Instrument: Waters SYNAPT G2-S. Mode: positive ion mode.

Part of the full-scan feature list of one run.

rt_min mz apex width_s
5.44 767.963 7.5e2 8
5.44 380.046 5.7e2 5
5.44 364.001 4.9e2 4
5.46 185.029 2.3e3 6
5.46 128.953 2.3e3 16
5.46 263.073 1.6e3 7
5.46 643.064 1.5e3 5
5.46 349.036 9.7e2 7
5.46 561.061 9.2e2 8
5.46 315.052 7.6e2 8
5.46 532.172 7.4e2 11
5.46 270.107 5.4e2 5
5.48 397.056 1.2e3 6
5.48 276.092 1.1e3 7
5.48 472.151 1.0e3 4
5.48 177.013 9.9e2 4
5.48 119.008 7.9e2 3
5.48 469.073 6.3e2 5
5.48 194.042 5.6e2 6
5.48 201.025 5.6e2 5
5.48 614.176 5.4e2 6
5.48 205.056 5.2e2 8
5.48 355.123 5.1e2 4
5.48 554.154 4.9e2 6
5.50 271.060 2.6e3 5
5.50 226.143 2.4e3 4
5.50 248.149 1.9e3 6
5.50 248.098 1.3e3 6
5.50 150.055 8.4e2 5
5.50 466.143 8.3e2 4
5.50 370.050 7.8e2 5
5.50 348.068 6.1e2 4
5.50 379.119 5.8e2 10
5.50 291.092 5.2e2 5
5.50 270.130 5.1e2 5
5.50 170.081 4.9e2 5
5.51 249.024 2.1e3 7
5.51 239.138 1.5e3 5
5.51 251.136 1.4e3 10
5.51 134.096 1.4e3 6
5.51 218.051 1.0e3 9
5.51 489.143 9.4e2 4
5.51 136.940 6.2e2 8
5.51 361.050 6.1e2 5
5.51 326.087 5.9e2 4
5.51 433.142 5.9e2 20
5.51 317.107 5.7e2 5
5.53 467.162 2.3e3 5
5.53 263.137 8.6e2 10
5.53 174.013 8.3e2 8
5.53 481.151 7.4e2 10
5.53 166.083 6.2e2 16
5.53 505.118 6.0e2 4
5.53 267.110 5.9e2 7
5.53 483.135 5.3e2 3
5.53 781.139 4.8e2 6
5.55 141.066 2.4e3 6
5.55 219.035 2.0e3 8
5.55 158.018 9.9e2 9
5.55 180.990 9.3e2 8
5.55 114.055 7.9e2 18
5.55 287.159 6.0e2 6
5.56 192.024 1.6e3 6
5.56 174.087 1.3e3 14
5.56 235.009 9.3e2 7
5.56 347.121 8.8e2 5
5.56 162.013 5.9e2 5
5.56 331.123 5.8e2 8
5.56 207.998 5.7e2 6
5.58 325.138 1.6e3 5
5.58 309.142 8.9e2 5
5.58 233.063 8.0e2 6
5.58 271.137 6.9e2 9
5.58 245.149 6.8e2 12
5.58 369.102 6.2e2 8
5.58 276.144 5.9e2 11
5.60 226.116 2.5e3 9
5.60 242.050 1.1e3 11
5.60 779.148 9.3e2 12
5.60 242.090 8.5e2 7
5.60 258.024 4.9e2 7
5.62 227.102 7.3e2 27
5.62 266.174 6.9e2 9
5.62 527.049 6.8e2 3
5.62 258.132 6.7e2 11
5.62 362.369 5.9e2 17
5.62 331.039 5.4e2 5
5.62 208.106 5.2e2 8
5.62 317.120 5.1e2 14
5.63 158.128 1.0e3 6
5.63 220.069 1.0e3 10
5.63 705.130 5.3e2 15
5.63 305.305 5.2e2 8
5.65 255.134 2.1e3 8
5.65 176.127 1.4e3 6
5.65 139.123 7.4e2 6
5.65 461.105 5.8e2 5
5.65 780.155 5.6e2 15
5.65 167.118 5.4e2 6
5.68 227.129 1.4e3 5
5.68 209.117 1.1e3 11
5.68 337.088 8.7e2 6
5.68 191.107 7.8e2 6
5.68 453.078 7.6e2 7
5.68 195.113 5.1e2 14
5.70 255.065 2.6e3 6
5.70 431.097 2.5e3 7
5.70 293.063 2.2e3 6
5.70 111.055 2.1e3 7
5.70 614.206 7.6e2 12
5.70 236.148 6.9e2 9
5.70 469.051 5.7e2 7
5.70 160.097 5.2e2 6
5.71 157.060 2.7e3 7
5.73 186.088 1.4e3 6
5.73 271.060 1.3e3 8
5.73 378.982 1.2e3 8
5.73 447.091 7.9e2 12
5.73 164.995 6.9e2 5
5.73 413.123 6.3e2 13
5.73 200.103 6.0e2 10
5.73 199.021 5.3e2 14
5.75 141.066 1.7e3 6
5.75 216.033 1.7e3 5
5.75 262.038 1.2e3 5
5.75 238.074 9.0e2 7
5.75 136.076 7.4e2 4
5.75 333.142 6.4e2 13
5.75 197.054 5.3e2 8
5.76 201.074 9.3e2 5
5.76 323.111 6.3e2 6
5.76 192.067 5.1e2 8
5.76 294.180 5.1e2 19
5.78 221.128 1.2e3 13
5.78 382.051 9.1e2 16
5.78 146.117 8.7e2 12
5.78 256.069 8.6e2 13
5.78 307.137 7.9e2 7
5.78 144.045 7.5e2 8
5.78 361.071 7.1e2 11
5.78 413.996 6.3e2 11
5.80 304.165 2.5e3 11
5.80 240.095 2.3e3 8
5.80 132.102 1.9e3 6
5.80 113.023 1.3e3 9
5.80 398.023 1.2e3 13
5.80 355.262 1.2e3 6
5.80 373.272 4.9e2 4
5.82 705.380 2.3e3 5
5.82 254.111 1.8e3 5
5.82 270.085 8.5e2 4
5.82 100.076 8.4e2 8
5.82 276.089 5.5e2 18
5.82 834.236 5.2e2 11
5.82 258.109 5.1e2 18
5.83 146.081 1.3e3 6
5.83 277.154 8.4e2 5
5.83 269.111 8.1e2 6
5.83 327.011 5.9e2 6
5.85 279.170 1.6e3 7
5.85 246.163 1.2e3 10
5.85 760.219 8.8e2 7
5.85 252.065 6.3e2 4
5.85 174.124 6.2e2 9
5.85 229.118 5.8e2 7
5.85 282.151 5.6e2 7
5.85 227.139 5.1e2 18
5.87 611.181 5.2e2 20
5.87 121.040 5.2e2 4
5.88 227.044 9.9e2 4
5.88 253.129 9.5e2 9
5.88 249.025 8.1e2 5
5.88 194.043 6.8e2 6
5.88 264.999 5.9e2 6
5.88 187.108 5.4e2 22
5.88 294.100 5.3e2 8
5.90 309.096 2.2e3 9
5.90 293.122 2.0e3 10
5.90 156.077 1.9e3 6
5.90 229.129 1.3e3 10
5.90 166.097 9.8e2 10
5.90 290.124 7.3e2 8
5.90 220.069 6.2e2 8
5.92 152.082 2.3e3 7
5.92 180.076 1.2e3 6
5.95 181.037 1.1e3 7
5.95 290.123 9.9e2 31
5.95 187.045 9.3e2 7
5.95 125.071 5.7e2 15
5.95 437.154 5.6e2 9
5.96 283.140 2.3e3 22
5.96 240.053 1.8e3 8
5.96 282.180 8.6e2 7
5.96 307.099 7.4e2 8
5.96 252.159 7.3e2 8
5.96 196.096 6.6e2 8
5.96 381.019 5.6e2 7
5.96 265.128 4.9e2 13
5.96 381.174 4.9e2 8
5.98 271.060 1.7e3 7
5.98 280.165 9.9e2 22
5.98 104.071 6.3e2 7
6.00 343.063 1.1e3 12
6.00 185.092 7.9e2 5
6.00 209.128 7.2e2 31
6.00 230.114 6.5e2 9
6.00 136.013 5.6e2 5
6.00 269.121 5.3e2 8
6.00 214.116 5.0e2 8
6.02 153.040 1.6e3 5
6.02 413.123 1.4e3 5
6.02 127.050 1.2e3 5
6.02 200.103 1.2e3 8
6.02 614.204 1.1e3 5
6.02 134.096 7.5e2 12
6.02 136.061 5.5e2 5
6.02 397.146 5.4e2 8
6.02 323.038 5.0e2 4
6.03 758.220 1.6e3 10
6.03 239.139 1.1e3 11
6.03 200.104 9.8e2 9
6.03 224.091 9.7e2 8
6.03 832.239 9.6e2 11
6.03 303.112 8.6e2 5
6.03 242.114 6.8e2 5
6.03 321.084 6.8e2 6
6.03 116.049 5.3e2 7
6.03 386.215 5.1e2 9
6.03 143.118 5.0e2 5
6.05 223.107 2.6e3 8
6.05 200.011 2.2e3 5
6.05 238.074 1.4e3 5
6.05 159.029 1.4e3 5
6.05 144.044 1.4e3 5
6.05 173.092 1.2e3 14
6.05 697.148 1.0e3 3
6.05 262.128 9.5e2 13
6.05 305.110 9.5e2 7
6.05 269.124 9.3e2 8
6.05 245.150 8.0e2 6
6.05 189.124 6.9e2 10
6.05 326.089 6.3e2 9
6.05 272.077 5.7e2 6
6.07 256.069 1.1e3 8
6.07 760.219 9.6e2 13
6.07 686.199 9.0e2 19
6.07 192.068 6.5e2 6
6.07 199.108 5.4e2 26
6.08 240.095 2.1e3 6
6.08 204.068 9.1e2 8
6.08 159.076 7.4e2 6
6.08 833.237 6.5e2 9
6.08 497.151 4.9e2 5
6.10 325.088 2.3e3 10
6.10 155.081 1.6e3 9
6.10 290.150 9.0e2 11
6.10 298.092 6.3e2 7
6.10 256.165 5.5e2 6
6.15 113.023 2.3e3 6
6.15 309.096 1.6e3 7
6.15 229.129 1.5e3 7
6.15 311.037 1.0e3 6
6.17 334.175 1.0e3 16
6.17 346.054 9.2e2 7
6.17 348.993 5.7e2 8
6.22 136.048 9.6e2 19
6.22 515.537 5.7e2 26
6.25 169.035 5.3e2 6
6.27 265.154 1.7e3 9
6.27 143.034 1.3e3 12
6.27 224.091 1.0e3 5
6.30 239.138 1.3e3 6
6.30 154.134 1.3e3 15
6.30 202.071 1.0e3 5
6.30 134.096 9.5e2 6
6.30 343.063 9.2e2 6
6.30 145.050 8.4e2 6
6.30 381.019 5.2e2 7
6.30 359.036 5.2e2 4
6.32 395.096 2.4e3 17
6.32 204.069 1.1e3 6
6.32 109.076 8.4e2 12
6.32 269.124 7.4e2 6
6.34 326.086 1.0e3 7
6.34 217.154 9.4e2 21
6.34 323.218 5.5e2 6
6.37 170.032 7.5e2 17
6.37 133.072 7.5e2 17
6.37 525.284 5.7e2 5
6.39 263.146 2.8e3 16
6.39 592.296 2.3e3 8
6.39 114.066 1.4e3 18
6.39 115.051 6.4e2 7
6.39 593.295 5.4e2 7
6.40 198.124 1.2e3 19
6.40 448.094 1.1e3 10
6.40 346.054 1.1e3 6
6.40 264.159 9.1e2 9
6.40 167.070 7.6e2 12
6.40 152.070 7.1e2 13
6.40 100.076 6.0e2 11
6.40 154.059 5.8e2 18
6.42 244.129 2.0e3 8
6.42 203.139 9.6e2 8
6.44 266.152 1.3e3 7
6.44 168.065 9.9e2 5
6.46 169.036 9.0e2 5
6.46 143.082 6.2e2 10
6.46 192.123 5.7e2 9
6.48 281.099 1.2e3 6
6.48 832.237 1.1e3 18
6.48 346.221 9.9e2 8
6.48 257.080 5.3e2 7
6.48 417.194 5.3e2 7
6.48 181.097 4.9e2 11
6.50 190.144 2.4e3 9
6.50 316.212 7.5e2 7
6.50 305.303 6.8e2 72
6.50 203.103 6.1e2 6
6.50 242.148 5.6e2 5
6.50 159.043 5.1e2 5
6.52 243.144 1.2e3 13
6.52 146.080 5.7e2 10
6.54 319.126 2.3e3 11
6.54 180.102 1.8e3 10
6.54 242.157 1.2e3 11
6.54 297.740 6.1e2 9
6.54 297.808 5.4e2 11
6.55 335.100 2.2e3 6
6.55 211.144 1.6e3 9
6.55 297.750 6.6e2 9
6.55 382.108 6.3e2 10
6.55 156.066 5.9e2 5
6.55 164.106 5.5e2 7
6.55 297.762 5.0e2 8
6.57 251.138 2.0e3 11
6.57 283.138 7.7e2 7
6.57 297.704 6.7e2 6
6.57 834.238 6.1e2 11
6.57 297.599 5.5e2 10
6.57 297.692 5.4e2 10
6.59 144.113 7.4e2 8
6.59 159.076 7.4e2 8
6.59 138.055 6.8e2 21
6.59 246.080 5.2e2 10
6.60 137.060 5.4e2 8
6.62 228.068 7.5e2 5
6.62 112.075 7.5e2 7
6.64 104.070 2.7e3 6
6.64 273.180 1.3e3 12
6.64 111.055 1.1e3 6
6.64 167.070 8.5e2 6
6.64 204.032 4.9e2 11
6.66 175.107 9.0e2 9
6.66 238.143 7.8e2 6
6.66 245.113 7.0e2 8
6.67 448.058 1.3e3 9
6.67 310.176 1.0e3 7
6.67 271.139 7.8e2 5
6.67 259.080 7.6e2 6
6.69 834.242 8.1e2 11
6.69 362.100 6.7e2 8
6.69 343.160 6.6e2 9
6.69 257.080 5.4e2 6
6.69 835.237 5.3e2 26
6.71 316.211 2.8e3 5
6.71 335.072 1.6e3 8
6.71 141.066 1.6e3 6
6.71 341.169 1.2e3 6
6.71 315.165 1.0e3 6
6.71 180.087 9.3e2 9
6.71 360.200 6.8e2 6
6.71 342.191 6.7e2 7
6.72 156.102 2.7e3 9
6.72 273.108 2.0e3 6
6.72 130.097 1.8e3 8
6.72 286.176 1.6e3 7
6.72 177.105 1.5e3 8
6.72 332.134 1.4e3 8
6.72 432.086 1.4e3 8
6.72 410.104 1.4e3 8
6.72 230.113 1.3e3 8
6.72 307.078 8.7e2 8
6.72 260.124 8.2e2 6
6.72 271.080 7.1e2 12
6.72 216.123 6.9e2 7
6.72 182.092 6.0e2 19
6.72 123.055 5.8e2 8
6.72 134.080 5.6e2 8
6.72 307.100 5.1e2 15
6.75 295.164 2.3e3 13
6.75 325.112 1.7e3 10
6.75 212.092 1.7e3 8
6.75 360.150 1.4e3 10
6.75 142.086 1.3e3 13
6.75 289.091 1.2e3 17
6.75 120.081 7.1e2 12
6.75 109.028 6.9e2 8
6.75 508.273 6.6e2 7
6.75 380.154 6.1e2 11
